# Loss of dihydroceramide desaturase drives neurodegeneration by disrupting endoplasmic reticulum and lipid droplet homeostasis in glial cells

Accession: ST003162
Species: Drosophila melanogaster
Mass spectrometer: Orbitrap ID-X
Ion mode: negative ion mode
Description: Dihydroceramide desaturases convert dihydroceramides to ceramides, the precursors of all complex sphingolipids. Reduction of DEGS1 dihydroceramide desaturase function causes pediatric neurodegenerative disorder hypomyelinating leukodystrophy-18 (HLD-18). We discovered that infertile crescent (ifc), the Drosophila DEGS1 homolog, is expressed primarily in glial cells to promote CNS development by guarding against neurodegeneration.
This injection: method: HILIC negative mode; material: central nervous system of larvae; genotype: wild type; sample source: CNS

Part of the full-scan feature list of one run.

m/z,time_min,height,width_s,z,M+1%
117.019,13.47,4.1e3,23,-,-
136.040,13.47,3.3e3,54,-,-
87.045,13.47,3.2e3,15,-,-
171.102,13.47,3.1e3,10,-,-
112.040,13.47,3.1e3,14,-,-
122.025,13.47,3.0e3,50,-,-
214.833,13.47,2.4e3,97,-,-
73.029,13.47,2.1e3,12,-,-
135.945,13.47,2.1e3,15,-,-
81.046,13.47,2.1e3,12,-,-
130.087,13.50,2.1e4,37,-,-
113.036,13.50,1.9e4,27,-,-
94.993,13.50,1.2e4,39,-,-
157.052,13.50,9.7e3,21,-,-
83.024,13.50,6.6e3,19,-,-
96.960,13.50,4.4e3,29,-,-
157.123,13.50,4.1e3,19,-,-
129.019,13.50,3.1e3,29,-,-
88.988,13.50,2.7e3,29,-,-
122.036,13.50,2.5e3,62,-,-
143.108,13.50,2.2e3,37,-,-
150.056,13.50,2.1e3,14,-,-
74.025,13.54,2.3e4,12,-,-
166.957,13.54,4.3e3,10,-,-
78.959,13.54,4.3e3,10,-,-
164.072,13.54,3.5e3,29,-,-
154.942,13.54,3.1e3,21,-,-
162.982,13.54,2.9e3,39,-,-
148.052,13.54,2.8e3,35,-,-
142.041,13.54,2.8e3,27,-,-
212.835,13.54,2.6e3,95,-,-
171.031,13.54,2.2e3,44,-,-
156.057,13.54,1.9e3,27,-,-
158.082,13.54,1.8e3,37,-,-
125.900,13.57,5.7e3,45,-,-
138.031,13.57,4.9e3,10,-,-
173.494,13.57,4.7e3,56,-,-
196.867,13.57,2.6e3,39,-,-
115.051,13.57,2.3e3,12,-,-
135.056,13.57,2.1e3,23,-,-
125.036,13.60,4.1e3,37,-,-
100.040,13.60,3.9e3,23,-,-
85.029,13.60,2.8e3,12,-,-
94.030,13.60,2.7e3,21,-,-
103.040,13.63,5.7e3,110,-,-
139.051,13.63,2.9e3,15,-,-
144.057,13.63,2.8e3,39,-,-
129.019,13.63,2.7e3,8,-,-
151.051,13.63,2.4e3,137,-,-
150.989,13.63,2.3e3,35,-,-
98.025,13.67,2.4e4,37,-,-
113.036,13.67,1.9e4,23,-,-
111.020,13.67,5.4e3,60,-,-
88.004,13.67,5.0e3,110,-,-
117.019,13.67,4.3e3,33,-,-
116.025,13.67,3.8e3,35,-,-
127.051,13.67,3.4e3,35,-,-
137.035,13.67,3.4e3,23,-,-
116.934,13.67,3.1e3,39,-,-
107.050,13.67,2.7e3,19,-,-
158.036,13.67,2.5e3,16,-,-
162.031,13.67,2.4e3,50,-,-
146.025,13.67,2.2e3,8,-,-
94.001,13.67,2.1e3,27,-,-
158.047,13.67,1.8e3,52,-,-
112.052,13.70,6.4e3,139,-,-
138.031,13.70,4.6e3,16,-,-
106.041,13.70,4.4e3,35,-,-
110.025,13.70,4.1e3,18,-,-
166.957,13.70,3.5e3,41,-,-
87.045,13.70,3.0e3,10,-,-
103.015,13.70,2.7e3,18,-,-
108.045,13.70,2.1e3,20,-,-
117.046,13.70,1.9e3,31,-,-
114.936,13.73,5.7e3,27,-,-
96.960,13.73,5.4e3,18,-,-
157.123,13.73,4.5e3,31,-,-
96.009,13.73,4.0e3,31,-,-
122.025,13.73,2.6e3,31,-,-
158.950,13.73,2.0e3,8,-,-
81.046,13.73,1.9e3,20,-,-
123.020,13.73,1.8e3,35,-,-
216.922,13.73,1.8e3,33,-,-
99.019,13.76,7.9e3,21,-,-
111.056,13.76,4.3e3,35,-,-
116.959,13.76,2.2e3,19,-,-
113.024,13.76,2.1e3,19,-,-
173.495,13.80,4.3e3,25,-,-
143.035,13.80,3.0e3,33,-,-
191.020,13.80,3.0e3,106,-,-
157.087,13.80,2.2e3,35,-,-
148.061,13.80,2.0e3,20,-,-
91.030,13.83,1.8e4,8,-,-
115.040,13.83,3.1e3,12,-,-
141.030,13.83,3.0e3,43,-,-
115.051,13.83,2.6e3,12,-,-
143.107,13.83,2.2e3,8,-,-
135.056,13.83,1.9e3,16,-,-
130.051,13.86,4.5e3,31,-,-
112.040,13.86,3.3e3,19,-,-
123.056,13.86,3.2e3,21,-,-
118.041,13.86,3.1e3,20,-,-
110.025,13.86,3.0e3,14,-,-
107.050,13.86,2.8e3,51,-,-
139.051,13.86,2.8e3,18,-,-
120.056,13.86,2.4e3,15,-,-
162.982,13.86,2.4e3,8,-,-
150.056,13.86,2.0e3,19,-,-
112.004,13.89,3.9e3,35,-,-
99.926,13.89,3.2e3,6,-,-
116.927,13.89,3.0e3,10,-,-
105.046,13.89,2.4e3,15,-,-
102.020,13.93,4.4e3,37,-,-
154.942,13.93,1.9e3,19,-,-
94.980,13.96,4.4e3,12,-,-
100.040,13.96,3.7e3,8,-,-
129.019,13.96,3.4e3,8,-,-
103.015,13.96,3.0e3,12,-,-
88.988,13.96,3.0e3,12,-,-
98.967,13.96,2.5e3,8,-,-
171.139,13.96,2.1e3,58,-,-
157.087,13.96,2.1e3,14,-,-
81.046,13.96,2.1e3,17,-,-
133.052,13.96,2.0e3,130,-,-
74.025,13.99,2.5e4,29,-,-
93.019,13.99,4.9e3,12,-,-
138.031,13.99,4.0e3,23,-,-
94.030,13.99,2.8e3,12,-,-
199.170,13.99,2.1e3,79,-,-
138.935,13.99,2.0e3,58,-,-
67.030,13.99,1.9e3,16,-,-
125.900,14.02,4.6e3,35,-,-
158.950,14.02,2.7e3,21,-,-
118.009,14.02,1.9e3,54,-,-
129.030,14.02,1.8e3,12,-,-
78.959,14.05,4.6e3,50,-,-
124.040,14.05,4.5e3,68,-,-
176.961,14.05,4.1e3,16,-,-
115.040,14.05,3.0e3,12,-,-
139.051,14.05,2.6e3,23,-,-
216.922,14.05,2.5e3,21,-,-
132.057,14.05,2.2e3,29,-,-
113.024,14.05,1.9e3,12,-,-
144.057,14.05,1.9e3,17,-,-
120.056,14.09,3.0e3,12,-,-
129.019,14.09,2.8e3,23,-,-
155.046,14.09,2.5e3,17,-,-
215.937,14.09,2.0e3,78,-,-
94.993,14.12,2.1e4,33,-,-
194.906,14.12,4.6e3,16,-,-
111.056,14.12,4.1e3,16,-,-
106.041,14.12,3.4e3,23,-,-
96.009,14.12,3.3e3,14,-,-
99.926,14.12,3.0e3,12,-,-
148.051,14.12,2.6e3,29,-,-
93.035,14.12,2.4e3,19,-,-
120.972,14.12,2.0e3,17,-,-
93.000,14.15,7.4e3,10,-,-
86.025,14.15,3.7e3,37,-,-
187.097,14.15,2.3e3,31,-,-
105.046,14.15,1.9e3,8,-,-
216.925,14.18,2.5e4,153,-,-
99.019,14.18,8.3e3,21,-,-
100.040,14.18,4.3e3,12,-,-
143.108,14.18,2.5e3,27,-,-
572.825,14.18,2.4e3,47,-,-
88.988,14.18,2.1e3,21,-,-
234.932,14.18,2.1e3,58,-,-
157.949,14.18,2.0e3,16,-,-
143.071,14.18,1.8e3,56,-,-
113.036,14.22,1.8e4,17,-,-
88.040,14.22,9.2e3,48,-,-
374.879,14.22,6.8e3,76,-,-
117.019,14.22,4.4e3,23,-,-
115.040,14.22,3.2e3,17,-,-
94.030,14.22,2.7e3,10,-,-
157.087,14.22,2.4e3,14,-,-
131.035,14.22,2.4e3,29,-,-
94.001,14.22,2.1e3,12,-,-
74.994,14.25,6.9e3,83,1,12
112.040,14.25,3.4e3,25,-,-
85.029,14.25,3.1e3,23,-,-
99.926,14.25,2.6e3,14,-,-
127.015,14.25,2.4e3,45,-,-
144.066,14.25,1.8e3,41,-,-
137.035,14.28,3.7e3,10,-,-
157.123,14.28,3.7e3,14,-,-
87.045,14.28,3.3e3,35,-,-
120.057,14.28,3.0e3,19,-,-
107.934,14.28,2.8e3,17,-,-
123.056,14.28,2.5e3,19,-,-
122.025,14.28,2.5e3,33,-,-
154.026,14.28,2.1e3,31,-,-
93.019,14.31,5.4e3,15,-,-
96.009,14.31,3.5e3,17,-,-
171.103,14.31,3.0e3,58,-,-
120.972,14.31,2.3e3,12,-,-
129.038,14.31,1.9e3,17,-,-
124.040,14.35,4.3e3,10,-,-
127.051,14.35,3.0e3,17,-,-
166.957,14.35,2.7e3,12,-,-
132.057,14.35,2.2e3,10,-,-
94.001,14.35,2.1e3,15,-,-
147.030,14.35,1.9e3,33,-,-
74.025,14.38,2.4e4,39,-,-
100.986,14.38,1.9e4,37,-,-
133.041,14.38,3.8e3,17,-,-
94.030,14.38,3.8e3,33,-,-
137.035,14.38,3.8e3,12,-,-
162.982,14.38,2.9e3,31,-,-
110.025,14.38,2.7e3,17,-,-
150.989,14.38,2.5e3,45,-,-
141.030,14.38,2.5e3,12,-,-
127.015,14.38,2.4e3,12,-,-
150.056,14.38,2.4e3,37,-,-
158.950,14.38,2.3e3,14,-,-
157.949,14.38,2.1e3,8,-,-
116.959,14.38,2.0e3,23,-,-
102.056,14.41,4.0e3,27,-,-
132.020,14.41,3.9e3,17,-,-
98.967,14.41,3.4e3,21,-,-
154.960,14.41,2.3e3,35,-,-
155.046,14.41,2.2e3,14,-,-
157.087,14.41,2.1e3,25,-,-
143.035,14.44,3.1e3,39,-,-
120.972,14.44,2.3e3,8,-,-
91.030,14.47,1.8e4,23,-,-
113.035,14.47,1.8e4,15,-,-
102.020,14.47,4.5e3,35,-,-
125.036,14.47,4.1e3,37,-,-
111.056,14.47,3.7e3,15,-,-
94.979,14.47,3.4e3,15,-,-
136.040,14.47,3.3e3,25,-,-
107.934,14.47,3.0e3,12,-,-
88.988,14.47,1.9e3,35,-,-
96.045,14.47,1.8e3,44,-,-
98.025,14.51,2.5e4,29,1,6
99.019,14.51,7.9e3,23,-,-
107.025,14.51,4.6e3,33,-,-
124.040,14.51,4.4e3,15,-,-
86.025,14.51,3.7e3,31,-,-
129.056,14.51,3.6e3,46,-,-
112.004,14.51,3.3e3,15,-,-
110.025,14.51,3.2e3,23,-,-
85.029,14.51,3.0e3,14,-,-
155.046,14.51,3.0e3,14,-,-
129.019,14.51,2.8e3,15,-,-
130.087,14.54,2.3e4,78,-,-
130.051,14.54,4.6e3,31,-,-
138.031,14.54,4.4e3,44,-,-
157.123,14.54,4.3e3,21,-,-
133.041,14.54,3.6e3,25,-,-
123.056,14.54,3.3e3,29,-,-
118.041,14.54,2.9e3,31,-,-
150.989,14.54,2.7e3,21,-,-
162.982,14.54,2.7e3,44,-,-
122.036,14.54,2.6e3,12,-,-
141.030,14.54,2.6e3,8,-,-
120.972,14.54,2.6e3,35,-,-
158.036,14.54,2.4e3,35,-,-
105.046,14.54,2.3e3,14,-,-
95.980,14.57,4.6e3,41,-,-
137.036,14.57,3.6e3,12,-,-
76.970,14.57,3.1e3,14,-,-
139.051,14.57,2.6e3,19,-,-
113.024,14.57,2.0e3,31,-,-
157.949,14.57,2.0e3,19,-,-
89.024,14.60,2.0e4,85,-,-
78.959,14.60,3.8e3,8,-,-
164.072,14.60,3.3e3,21,-,-
127.015,14.60,2.4e3,27,-,-
158.950,14.60,2.1e3,15,-,-
199.170,14.60,1.9e3,50,-,-
106.041,14.64,4.3e3,27,-,-
118.041,14.64,3.4e3,15,-,-
171.103,14.64,3.3e3,14,-,-
125.035,14.64,3.3e3,8,-,-
125.899,14.64,3.3e3,54,-,-
112.040,14.64,3.2e3,8,-,-
125.024,14.64,2.2e3,8,-,-
187.097,14.64,2.1e3,39,-,-
136.077,14.64,1.8e3,72,-,-
68.014,14.67,1.7e4,78,-,-
87.045,14.67,4.2e3,33,-,-
107.050,14.67,2.6e3,17,-,-
141.030,14.67,2.4e3,8,-,-
135.056,14.67,2.0e3,21,-,-
101.061,14.67,1.8e3,50,-,-
131.035,14.70,2.3e3,39,-,-
158.036,14.73,2.9e3,31,-,-
93.019,14.76,6.0e3,8,-,-
100.040,14.76,4.3e3,25,-,-
129.056,14.76,4.1e3,27,-,-
125.035,14.76,3.1e3,8,-,-
113.024,14.76,2.5e3,12,-,-
139.051,14.76,2.3e3,12,-,-
114.936,14.80,5.0e3,29,-,-
102.020,14.80,4.3e3,19,-,-
76.970,14.80,2.7e3,10,-,-
175.960,14.80,2.6e3,23,-,-
81.046,14.80,1.9e3,10,-,-
78.959,14.83,4.4e3,14,-,-
154.942,14.83,2.2e3,35,-,-
122.036,14.83,2.2e3,23,-,-
162.031,14.83,2.2e3,52,-,-
74.025,14.86,2.4e4,56,-,-
74.994,14.86,7.3e3,19,-,-
132.020,14.86,6.3e3,58,-,-
94.013,14.86,4.4e3,15,-,-
141.030,14.86,3.8e3,13,-,-
194.906,14.86,3.8e3,15,-,-
164.071,14.86,3.3e3,8,-,-
103.015,14.86,2.8e3,17,-,-
171.103,14.86,2.7e3,15,-,-
116.934,14.86,2.4e3,35,-,-
144.057,14.86,2.4e3,48,-,-
166.957,14.86,2.3e3,25,-,-
194.869,14.86,2.2e3,31,-,-
158.082,14.86,2.0e3,12,-,-
144.066,14.86,2.0e3,19,-,-
146.024,14.86,1.9e3,8,-,-
148.061,14.86,1.8e3,41,-,-
127.040,14.86,1.8e3,12,-,-
114.936,14.89,6.2e3,15,-,-
125.900,14.89,5.4e3,23,-,-
112.040,14.89,3.7e3,15,-,-
120.057,14.89,3.7e3,37,-,-
118.041,14.89,3.1e3,12,-,-
125.035,14.89,2.8e3,8,-,-
113.024,14.89,2.4e3,12,-,-
143.108,14.89,1.8e3,29,-,-
116.025,14.93,3.2e3,21,-,-
148.052,14.93,2.8e3,25,-,-
94.030,14.93,2.7e3,15,-,-
74.991,14.93,2.7e3,33,-,-
165.067,14.93,1.9e3,39,-,-
99.019,14.96,8.4e3,29,-,-
127.051,14.96,3.5e3,12,-,-
136.040,14.96,3.1e3,23,-,-
132.057,14.96,2.4e3,19,-,-
95.980,14.99,4.9e3,29,-,-
116.927,14.99,4.2e3,14,-,-
103.015,14.99,3.3e3,14,-,-
150.989,14.99,2.9e3,56,-,-
142.041,14.99,2.4e3,17,-,-
117.929,14.99,2.4e3,14,-,-
283.259,14.99,2.3e3,19,-,-
108.045,14.99,2.2e3,35,-,-
143.108,14.99,1.9e3,29,-,-
81.046,14.99,1.9e3,14,-,-
124.040,15.02,4.9e3,21,-,-
130.051,15.02,4.7e3,29,-,-
107.934,15.02,4.4e3,29,-,-
137.035,15.02,4.2e3,17,-,-
106.041,15.02,4.2e3,21,-,-
85.029,15.02,3.5e3,29,-,-
67.030,15.02,2.0e3,27,-,-
127.897,15.02,1.8e3,25,-,-
89.024,15.05,2.0e4,8,-,-
96.009,15.05,3.9e3,25,-,-
116.025,15.05,3.2e3,8,-,-
141.030,15.05,2.6e3,15,-,-
115.051,15.05,2.5e3,29,-,-
162.031,15.05,2.4e3,8,-,-
151.051,15.05,2.1e3,21,-,-
68.014,15.09,1.8e4,25,-,-
82.030,15.09,1.7e4,163,-,-
173.495,15.09,4.4e3,21,-,-
111.056,15.09,3.9e3,31,-,-
105.046,15.09,3.1e3,17,-,-
181.052,15.09,3.0e3,21,-,-
127.015,15.09,2.9e3,14,-,-
122.025,15.09,2.8e3,33,-,-
118.009,15.09,2.6e3,66,-,-
118.041,15.12,4.4e3,14,-,-
133.041,15.12,3.5e3,17,-,-
123.056,15.12,3.3e3,8,-,-
85.029,15.12,3.2e3,17,-,-
148.051,15.12,3.0e3,14,-,-
212.835,15.12,2.8e3,29,-,-
108.020,15.12,2.7e3,19,-,-
93.035,15.12,2.5e3,12,-,-
132.056,15.12,2.3e3,10,-,-
158.082,15.12,1.9e3,23,-,-
125.024,15.12,1.9e3,14,-,-
114.936,15.15,6.5e3,27,-,-
138.031,15.15,4.6e3,25,-,-
117.019,15.15,4.0e3,37,-,-
94.013,15.15,4.0e3,31,-,-
171.067,15.15,3.7e3,83,-,-
115.040,15.15,3.6e3,29,-,-
116.934,15.15,3.0e3,15,-,-
144.020,15.15,2.9e3,68,-,-
194.869,15.15,2.8e3,21,-,-
154.960,15.15,1.8e3,35,-,-
113.036,15.18,1.9e4,35,-,-
68.013,15.18,4.6e3,103,-,-
154.942,15.18,3.6e3,25,-,-
196.867,15.18,3.0e3,21,-,-
166.957,15.18,2.8e3,19,-,-
